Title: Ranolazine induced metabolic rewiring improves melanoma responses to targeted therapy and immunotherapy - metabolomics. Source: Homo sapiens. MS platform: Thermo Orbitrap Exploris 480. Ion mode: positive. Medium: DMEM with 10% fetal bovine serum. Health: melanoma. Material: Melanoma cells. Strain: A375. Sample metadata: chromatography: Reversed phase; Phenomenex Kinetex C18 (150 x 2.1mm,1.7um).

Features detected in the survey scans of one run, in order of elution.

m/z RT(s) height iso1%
148.087 165 1.0e5 -
177.113 165 9.8e4 -
121.064 165 9.3e4 -
160.074 165 9.2e4 -
108.068 165 8.9e4 -
194.140 165 8.9e4 -
192.124 165 8.4e4 -
175.098 165 8.0e4 -
152.082 165 7.2e4 -
174.090 165 7.0e4 -
196.156 165 6.7e4 -
180.124 165 6.7e4 -
142.097 165 6.3e4 -
149.095 165 6.0e4 -
726.561 165 5.7e4 -
188.093 165 5.6e4 -
479.325 165 5.4e4 -
71.060 165 5.4e4 -
189.113 165 5.3e4 -
193.145 165 4.6e4 -
84.056 165 4.6e4 -
123.079 166 7.9e5 8
126.103 166 7.2e5 -
97.076 166 6.6e5 5
111.092 166 6.5e5 -
163.098 166 6.1e5 11
112.087 166 4.9e5 5
122.071 166 3.5e5 -
70.065 166 3.5e5 -
95.061 166 3.5e5 -
113.107 166 2.8e5 -
96.068 166 2.4e5 -
138.103 166 2.3e5 -
167.129 166 2.1e5 -
136.087 166 2.1e5 -
155.129 166 2.1e5 -
152.118 166 1.7e5 -
125.107 166 1.4e5 -
72.081 166 1.4e5 -
101.107 166 1.4e5 -
114.103 166 1.4e5 -
82.053 166 1.4e5 -
169.145 166 1.3e5 -
115.087 166 1.2e5 -
109.076 166 1.2e5 -
138.066 166 1.1e5 -
181.145 166 1.0e5 -
135.079 166 9.9e4 -
154.134 166 9.9e4 -
68.049 166 9.4e4 -
179.129 166 9.1e4 -
141.085 166 8.5e4 -
142.134 166 8.0e4 -
165.077 166 6.0e4 -
164.118 166 5.5e4 -
171.160 166 5.2e4 -
108.056 166 4.7e4 -
818.606 166 4.3e4 -
570.458 166 1.5e5 32
72.044 166 9.0e4 -
531.387 166 6.8e4 -
526.432 167 3.7e5 30
90.008 167 9.8e4 -
178.109 167 7.1e4 -
114.091 167 5.0e4 -
73.076 167 4.6e4 -
294.155 167 5.4e4 -
482.405 168 7.4e5 27
443.334 168 6.7e5 25
572.894 168 9.5e4 63
239.237 168 9.4e4 -
194.115 168 5.0e4 -
299.110 168 6.0e5 16
234.132 168 6.0e5 22
399.308 168 5.5e5 23
331.284 168 2.8e5 21
647.392 168 2.8e5 48
377.326 168 2.7e5 20
254.645 168 2.2e5 31
188.000 168 2.0e5 -
140.068 168 8.7e4 -
358.244 168 7.6e4 52
714.214 168 7.0e4 73
658.510 168 7.0e4 -
255.645 168 6.6e4 -
213.619 168 5.6e4 -
86.060 168 5.5e4 -
326.306 168 5.2e4 -
381.131 168 5.2e4 -
758.062 168 4.8e4 -
642.437 168 5.1e5 44
487.361 168 1.8e5 36
313.274 168 1.8e5 24
704.452 168 1.3e5 50
663.366 168 7.1e4 -
326.378 168 6.1e4 -
235.132 168 4.5e4 -
376.319 168 4.3e4 -
420.332 168 7.5e4 -
668.453 168 6.1e4 -
